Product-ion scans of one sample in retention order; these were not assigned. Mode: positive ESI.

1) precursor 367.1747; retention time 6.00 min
+++ [25 to 60%]: 145.1009 / 229.1217 / 257.1537 / 289.1428 | ++++ [over 60%]: 243.1375 / 285.1480 / 303.1586 / 331.1532 / 349.1650 / 367.1746

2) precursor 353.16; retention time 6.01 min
+++ [25 to 60%]: 187.1117 / 215.1065 / 229.1223 / 257.1172 / 275.1276 / 307.1537 / 317.1375 | ++++ [over 60%]: 289.1427 / 335.1485 / 353.1578

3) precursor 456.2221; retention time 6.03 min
+++ [25 to 60%]: 343.1547 / 357.1697 / 361.1282 / 361.1646 / 375.1427 / 375.1833 / 393.1487 / 421.1442 | ++++ [over 60%]: 403.1768 / 421.1925

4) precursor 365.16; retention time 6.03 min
+++ [25 to 60%]: 241.1215 / 273.1487 / 287.1277 / 301.1431 / 305.1385 / 319.1535 / 329.1374 / 329.1744 | ++++ [over 60%]: 347.1489 / 365.1588

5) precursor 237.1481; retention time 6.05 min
++ [5 to 25%]: 121.0646 / 131.0853 / 135.0802 / 163.0751 / 177.0908 / 177.1269 / 181.0857 / 219.1374 | +++ [25 to 60%]: 159.1166 | ++++ [over 60%]: 237.1482

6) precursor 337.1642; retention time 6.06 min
+++ [25 to 60%]: 145.1011 / 157.1010 / 171.1167 / 231.1371 / 259.1328 / 273.1479 / 291.1586 / 301.1428 | ++++ [over 60%]: 319.1537 / 337.1643

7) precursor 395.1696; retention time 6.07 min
+++ [25 to 60%]: 118.0860 / 229.1219 / 250.0831 / 271.1323 / 299.1272 / 317.1382 / 331.1530 | ++++ [over 60%]: 101.0597 / 377.1603 / 395.1693

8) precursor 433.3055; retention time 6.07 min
+ [up to 5%]: 95.0854 / 114.0912 / 119.0855 / 176.1064 / 397.2839 / 415.1742 | ++ [5 to 25%]: 98.0599 / 164.1068 / 415.2955 | ++++ [over 60%]: 433.3060

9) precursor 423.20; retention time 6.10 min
++++ [over 60%]: 177.0906 / 281.1523 / 313.1423 / 327.1588 / 341.1743 / 387.1838 / 391.1360 / 405.1438 / 405.1983 / 423.2041

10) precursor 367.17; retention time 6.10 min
+++ [25 to 60%]: 215.1066 / 229.1218 / 271.1322 / 285.1478 | ++++ [over 60%]: 243.1376 / 289.1429 / 303.1585 / 331.1530 / 349.1643 / 367.1740

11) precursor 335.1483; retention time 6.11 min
++ [5 to 25%]: 173.0955 / 271.1685 | +++ [25 to 60%]: 187.1113 / 229.1217 / 243.1367 / 271.1326 / 289.1426 / 317.1378 / 317.1744 | ++++ [over 60%]: 335.1479

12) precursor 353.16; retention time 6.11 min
+++ [25 to 60%]: 161.0959 / 173.0959 / 187.1115 / 215.1061 / 229.1223 / 257.1169 / 289.1431 | ++++ [over 60%]: 275.1272 / 335.1482 / 353.1570

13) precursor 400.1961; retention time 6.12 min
+++ [25 to 60%]: 287.1270 / 305.1372 / 333.1324 / 337.1635 / 347.1477 / 351.1434 / 383.1689 | ++++ [over 60%]: 204.1746 / 319.1530 / 365.1585

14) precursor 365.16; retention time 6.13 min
+++ [25 to 60%]: 105.0697 / 145.1010 / 199.1115 / 241.1221 / 273.1484 / 287.1276 / 301.1429 / 329.1745 / 347.1487 | ++++ [over 60%]: 365.1583

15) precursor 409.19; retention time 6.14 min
+++ [25 to 60%]: 107.0854 / 161.0957 / 201.0905 / 271.1325 / 331.1536 | ++++ [over 60%]: 109.0646 / 345.1696 / 373.1646 / 391.1792 / 409.1864

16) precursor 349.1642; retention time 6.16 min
+++ [25 to 60%]: 157.1012 / 229.1218 / 243.1374 / 257.1526 / 271.1326 / 285.1481 / 303.1586 / 313.1429 | ++++ [over 60%]: 331.1536 / 349.1645

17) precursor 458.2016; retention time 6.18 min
+++ [25 to 60%]: 331.1533 | ++++ [over 60%]: 317.1380 / 345.1327 / 363.1429 / 377.1594 / 391.1335 / 405.1461 / 409.1455 / 423.1611 / 447.3463

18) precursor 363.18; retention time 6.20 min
+++ [25 to 60%]: 105.0697 / 119.0854 / 257.1535 / 285.1480 / 299.1636 / 317.1743 / 327.1582 / 345.1331 | ++++ [over 60%]: 345.1701 / 363.1818

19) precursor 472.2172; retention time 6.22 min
+++ [25 to 60%]: 95.0492 / 313.1425 / 359.1484 / 373.1640 / 387.1402 / 391.1773 / 423.1663 | ++++ [over 60%]: 405.1550 / 419.1638 / 437.1818

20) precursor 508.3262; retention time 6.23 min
+ [up to 5%]: 81.0698 / 93.0698 / 416.3152 | ++ [5 to 25%]: 434.3260 / 472.3053 | +++ [25 to 60%]: 490.3157 | ++++ [over 60%]: 110.0963 / 508.3272

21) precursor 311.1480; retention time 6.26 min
++ [5 to 25%]: 187.1114 / 191.1065 / 247.1322 / 261.1114 | +++ [25 to 60%]: 121.0646 / 205.1220 / 215.1065 / 311.1475 | ++++ [over 60%]: 233.1170 / 265.1428

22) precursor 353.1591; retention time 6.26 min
+++ [25 to 60%]: 119.0855 / 187.1116 / 275.1277 / 307.1534 / 317.1376 | ++++ [over 60%]: 215.1062 / 229.1223 / 289.1426 / 335.1482 / 353.1578

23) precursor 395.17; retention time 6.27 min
+++ [25 to 60%]: 229.1224 / 271.1328 / 285.1482 / 313.1431 / 317.1377 / 331.1537 / 359.1481 / 363.1436 | ++++ [over 60%]: 377.1558 / 395.1687

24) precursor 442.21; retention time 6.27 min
+++ [25 to 60%]: 301.1432 / 329.1378 / 347.1483 / 379.1773 / 393.1541 / 425.1801 | ++++ [over 60%]: 361.1641 / 375.1432 / 389.1551 / 407.1670

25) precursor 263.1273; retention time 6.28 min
++ [5 to 25%]: 121.0645 | +++ [25 to 60%]: 105.0697 / 135.0802 / 175.1115 / 189.1270 / 203.1060 / 235.1324 | ++++ [over 60%]: 151.0752 / 217.1221 / 263.1282

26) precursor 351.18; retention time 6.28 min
+++ [25 to 60%]: 157.1012 / 171.1164 / 187.1117 / 269.1533 / 273.1479 / 333.1324 | ++++ [over 60%]: 287.1637 / 315.1581 / 333.1694 / 351.1793

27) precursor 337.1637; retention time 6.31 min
+++ [25 to 60%]: 157.1010 / 217.1224 / 231.0763 / 231.1377 / 259.1325 / 273.1480 / 291.1581 / 301.1427 | ++++ [over 60%]: 319.1532 / 337.1637

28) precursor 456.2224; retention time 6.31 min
+++ [25 to 60%]: 234.8562 / 357.1697 / 361.1648 / 375.1820 / 389.1624 / 393.1536 / 421.1434 | ++++ [over 60%]: 343.1539 / 403.1747 / 421.1918

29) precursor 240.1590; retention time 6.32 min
++ [5 to 25%]: 83.0492 / 111.0803 / 123.0803 / 139.0752 / 149.0596 / 177.1273 / 240.1577 | +++ [25 to 60%]: 205.1221 / 208.1330 | ++++ [over 60%]: 223.1327

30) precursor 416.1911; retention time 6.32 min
+++ [25 to 60%]: 289.1071 / 353.1587 / 381.1967 | ++++ [over 60%]: 303.1219 / 321.1330 / 335.1484 / 349.1271 / 363.1822 / 367.1377 / 381.1512
